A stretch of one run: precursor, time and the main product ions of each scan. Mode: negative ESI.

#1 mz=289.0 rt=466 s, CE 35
270.9[8] 229.0[3] 191.0[2] 134.0[4] 132.9[100] 115.0[6]

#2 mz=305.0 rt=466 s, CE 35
245.9[3] 244.9[38] 134.0[4] 132.9[100] 114.9[7]

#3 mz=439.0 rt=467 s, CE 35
306.0[9] 304.9[100]

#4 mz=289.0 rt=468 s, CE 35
271.0[8] 228.9[4] 134.0[5] 132.9[100] 115.0[9]

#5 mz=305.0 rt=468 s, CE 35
286.8[3] 246.0[2] 244.9[41] 134.0[3] 132.9[100] 115.0[9]

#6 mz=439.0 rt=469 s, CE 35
305.9[9] 304.9[100] 244.8[2]

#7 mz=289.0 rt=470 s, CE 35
270.9[8] 228.9[5] 133.9[3] 132.9[100] 115.0[7]

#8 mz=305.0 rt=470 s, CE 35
286.8[3] 246.0[3] 244.9[42] 133.9[3] 132.9[100] 115.0[7]

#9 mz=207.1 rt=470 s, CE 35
161.0[100] 133.0[2]

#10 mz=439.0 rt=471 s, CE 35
392.9[2] 306.0[9] 304.9[100]

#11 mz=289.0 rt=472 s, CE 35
271.0[8] 229.0[6] 133.9[4] 132.9[100] 115.0[7]

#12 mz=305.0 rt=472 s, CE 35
286.9[2] 244.9[44] 133.9[4] 132.9[100] 114.9[7]

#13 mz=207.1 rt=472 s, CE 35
161.0[100]

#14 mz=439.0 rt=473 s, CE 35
392.9[3] 306.0[10] 304.9[100] 245.0[2]

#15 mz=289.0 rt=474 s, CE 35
270.9[8] 229.0[6] 133.9[5] 132.9[100] 114.9[7]

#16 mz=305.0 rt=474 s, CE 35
286.8[3] 259.7[2] 246.0[3] 244.8[41] 133.9[4] 132.9[100] 114.9[6]

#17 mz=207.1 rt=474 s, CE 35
160.9[100]

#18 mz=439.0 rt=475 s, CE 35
392.8[2] 306.0[9] 304.9[100]

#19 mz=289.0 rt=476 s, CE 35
271.0[8] 228.9[6] 134.0[4] 132.9[100] 115.0[7]

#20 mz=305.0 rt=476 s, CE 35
286.8[3] 260.0[2] 246.0[4] 244.9[45] 134.1[4] 133.0[100] 114.9[7]

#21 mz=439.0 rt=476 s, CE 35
393.0[2] 305.9[9] 304.9[100]

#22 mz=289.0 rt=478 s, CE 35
271.0[8] 228.9[6] 134.0[4] 132.9[100] 115.0[6]

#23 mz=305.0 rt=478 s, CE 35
286.9[3] 246.0[3] 244.9[44] 133.9[4] 132.9[100] 115.0[7]

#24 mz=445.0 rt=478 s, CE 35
398.9[2] 365.0[3] 326.9[14] 311.9[7] 310.9[100] 308.8[2] 290.0[2] 289.0[21]

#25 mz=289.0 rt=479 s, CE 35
271.0[9] 229.0[7] 133.9[6] 132.9[100] 115.0[7]

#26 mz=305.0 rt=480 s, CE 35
286.8[4] 259.9[2] 245.9[4] 244.8[48] 133.9[4] 132.9[100] 114.9[8]

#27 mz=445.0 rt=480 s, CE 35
398.9[2] 364.9[3] 326.9[12] 312.0[6] 310.9[100] 309.0[3] 289.0[17]

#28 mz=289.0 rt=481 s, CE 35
271.0[10] 229.0[6] 220.9[3] 134.0[4] 132.9[100] 115.0[7]

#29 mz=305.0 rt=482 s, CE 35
286.9[3] 272.8[6] 260.0[3] 245.9[3] 244.9[47] 221.0[2] 207.1[3] 189.0[3] 134.0[6] 132.9[100] 115.0[7]

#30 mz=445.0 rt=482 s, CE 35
427.0[2] 399.0[2] 397.9[2] 365.0[4] 326.9[11] 312.0[7] 310.9[100] 309.0[2] 296.4[2] 289.0[18]

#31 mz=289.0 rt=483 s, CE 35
271.0[9] 245.9[2] 229.0[5] 221.0[4] 191.0[2] 133.9[4] 132.9[100] 114.9[7]

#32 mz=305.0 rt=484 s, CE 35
287.0[3] 272.9[7] 259.8[4] 244.9[47] 221.0[3] 206.9[5] 188.9[5] 134.0[8] 132.9[100] 114.9[7]

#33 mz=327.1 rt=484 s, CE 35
308.8[5] 295.1[3] 291.0[2] 284.8[12] 283.9[4] 282.9[7] 281.8[4] 280.9[4] 267.8[2] 267.0[13] 259.1[2] 253.0[3] 244.8[19] 230.9[8] 191.0[4] 178.9[9] 146.9[100] 133.0[17] 129.0[11] 115.0[6]

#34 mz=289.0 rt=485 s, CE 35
271.0[8] 256.9[4] 245.9[5] 229.0[7] 220.9[5] 204.9[5] 134.0[4] 132.9[100] 114.9[7]

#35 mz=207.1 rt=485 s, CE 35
160.9[100] 133.0[3]

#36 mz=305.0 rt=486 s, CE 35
286.8[3] 272.8[14] 259.9[13] 244.9[46] 230.9[2] 220.9[4] 207.0[6] 189.0[4] 133.9[7] 133.0[100] 114.9[6]

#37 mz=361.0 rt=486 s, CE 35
329.9[9] 328.9[100] 300.9[4] 267.0[3] 204.9[3] 191.0[6] 155.0[3] 133.0[5]

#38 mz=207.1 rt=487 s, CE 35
173.9[3] 160.9[100] 132.9[2]

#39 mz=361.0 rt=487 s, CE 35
330.0[7] 328.9[100] 301.0[3] 204.9[2] 191.0[5] 154.9[2] 132.9[5]

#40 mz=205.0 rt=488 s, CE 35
172.9[100] 110.9[17]

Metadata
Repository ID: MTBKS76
